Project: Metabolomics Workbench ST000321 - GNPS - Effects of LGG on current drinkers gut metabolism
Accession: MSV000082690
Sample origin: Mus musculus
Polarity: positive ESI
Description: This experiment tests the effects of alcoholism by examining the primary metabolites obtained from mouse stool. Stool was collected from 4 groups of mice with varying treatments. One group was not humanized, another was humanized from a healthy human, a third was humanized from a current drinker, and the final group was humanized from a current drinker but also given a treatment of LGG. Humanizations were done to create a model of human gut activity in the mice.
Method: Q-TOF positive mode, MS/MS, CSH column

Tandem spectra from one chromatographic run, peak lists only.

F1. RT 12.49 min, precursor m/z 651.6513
59.0594:100 97.9061:8 114.0854:15 165.0697:7 289.9907:10 326.0455:9 386.8940:9 397.4724:10 448.8282:7 608.2258:10

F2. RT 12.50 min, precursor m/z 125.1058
41.0352:33 43.0160:25 56.0468:15 56.0745:23 57.0707:76 69.0420:18 70.0702:23 84.0404:18 94.0073:18 96.0689:100

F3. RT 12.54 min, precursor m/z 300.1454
93.0607:20 106.0664:74 123.0800:6 150.0349:7 168.0424:9 223.1300:7 236.0888:11 258.1003:25 282.1374:19 300.1479:100

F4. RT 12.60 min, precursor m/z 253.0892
59.0612:100 59.9133:4 92.9346:7 108.9235:11 116.9683:49 132.9571:7 132.9849:6 159.0331:6 172.1904:4 244.1228:4

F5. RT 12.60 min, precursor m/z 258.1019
93.0520:14 106.0657:100 112.1009:10 115.0043:13 133.0094:18 133.0619:8 168.0938:10 186.0656:14 240.1004:10 258.1003:29

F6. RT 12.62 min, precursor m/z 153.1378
43.0571:25 56.0503:7 96.0680:95 96.0929:21 109.0778:11 124.1018:19 127.1251:7 137.0933:6 138.0800:14 153.1357:100

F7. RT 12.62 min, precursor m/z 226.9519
65.0351:17 65.0515:13 74.8968:7 90.9757:100 106.0664:53 106.1313:8 111.0998:8 125.1016:11 150.0410:11 174.0956:7

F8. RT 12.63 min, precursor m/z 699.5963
57.0683:52 73.0258:46 89.0046:20 99.1209:23 104.9991:100 107.0193:35 124.9570:20 180.0837:33 362.0677:27 429.2913:22

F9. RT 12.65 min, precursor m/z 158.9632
44.3498:78 53.7885:85 69.4766:81 71.7887:90 73.3151:97 92.5161:81 111.1702:75 118.3263:100 134.7213:77 155.0497:92

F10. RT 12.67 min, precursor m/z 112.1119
67.0322:14 84.0782:100 84.1011:38 106.8545:9 110.0758:10 112.1087:24

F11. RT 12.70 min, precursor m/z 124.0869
42.0346:100 50.0438:8 53.9575:9 66.0346:54 66.0632:12 83.0545:20 98.1169:8 98.1368:27 107.0541:42 115.1542:9

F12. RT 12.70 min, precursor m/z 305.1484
140.9957:9 143.0099:42 145.0297:13 157.0188:10 183.0436:100 183.0899:10 185.0560:55 187.0738:14 237.8989:11 305.1491:47

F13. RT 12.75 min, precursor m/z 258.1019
93.0561:29 106.0649:100 106.1141:7 106.1374:6 124.1617:4 133.0144:18 160.0123:4 186.0596:30 240.0795:6 258.1043:47

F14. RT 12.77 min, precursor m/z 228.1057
58.0690:40 79.0551:10 83.0331:10 106.0648:61 150.0365:27 168.0453:13 185.0455:18 186.0530:100 186.9232:8 228.1060:47

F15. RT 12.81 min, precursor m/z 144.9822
51.9511:3 60.0282:3 62.9292:100 62.9685:6 84.9615:39 86.0576:7 89.0562:4 103.9594:8

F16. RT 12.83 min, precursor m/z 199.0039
40.9610:5 53.0080:7 62.9285:37 79.1115:4 100.8815:7 113.9845:9 129.9643:11 129.9993:6 130.9664:100 140.1239:4

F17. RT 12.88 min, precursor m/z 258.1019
106.0648:96 133.0159:22 149.0798:37 160.0701:51 174.0601:20 186.0549:37 217.1042:41 224.0408:15 240.0812:26 258.1012:100

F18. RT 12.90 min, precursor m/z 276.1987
59.0574:37 87.0641:81 87.0968:17 112.1134:18 115.0579:100 115.0917:90 138.0240:46 143.0969:25 171.0854:23 217.1334:13

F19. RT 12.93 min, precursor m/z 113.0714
42.2797:14 45.0338:100 45.0628:17 46.1562:17 55.1579:12 63.3140:12 64.8775:16 69.7363:17 77.4290:12 94.2847:15

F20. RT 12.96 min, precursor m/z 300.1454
59.0283:7 87.0635:12 93.0574:18 106.0665:70 137.0099:11 178.0595:10 188.0451:10 208.0683:7 210.1788:11 300.1446:100

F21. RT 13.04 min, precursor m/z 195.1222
41.0372:24 43.0526:11 74.9237:19 88.9414:35 106.1258:12 107.0449:66 116.9655:94 136.0463:100 136.1076:11 153.1918:11

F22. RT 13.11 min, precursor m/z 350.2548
87.0609:64 89.0421:39 110.9910:14 115.0937:100 115.1224:35 172.2184:17 198.1457:22 205.0844:45 223.1789:15 292.0784:14

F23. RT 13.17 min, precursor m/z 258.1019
93.0578:55 96.0771:34 96.1023:17 106.0649:100 106.1263:9 129.9811:10 133.0066:31 135.0636:48 186.0334:16 220.0629:24

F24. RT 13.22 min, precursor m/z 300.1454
59.0292:3 59.0498:3 93.0580:50 106.0656:100 106.0989:11 107.0592:5 208.0647:4 210.0267:4 297.1167:3 300.1431:73

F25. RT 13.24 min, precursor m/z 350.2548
115.0927:100 117.0717:19 122.9828:41 143.0887:35 144.9595:6 171.1122:5 199.2225:5 226.9792:5 230.1168:5 255.7641:5

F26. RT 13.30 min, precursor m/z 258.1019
59.0584:17 80.0454:51 93.0600:34 106.0640:100 168.0452:14 186.0556:6 186.0856:10 214.8205:5 222.0700:8 230.0386:6

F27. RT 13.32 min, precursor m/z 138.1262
66.0101:15 66.0511:32 66.0680:12 78.0347:21 82.0661:32 93.0818:18 105.0650:100 108.0842:36 121.1053:29 123.0737:21

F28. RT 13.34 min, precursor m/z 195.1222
43.0156:15 45.0327:98 45.0501:31 69.0423:43 96.0652:23 106.8486:11 109.0687:12 116.9639:100 117.0008:21 149.9385:13

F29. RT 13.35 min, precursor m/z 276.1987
47.9033:7 48.0326:7 59.0351:33 87.0602:100 115.0888:48 143.0876:24 144.0516:15 188.0573:11 212.8939:7 229.0608:9

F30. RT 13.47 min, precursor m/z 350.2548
87.0663:44 96.1016:42 115.0480:100 115.0823:44 115.1500:30 117.9342:51 143.0841:79 171.1229:42 231.8834:33 326.8555:32
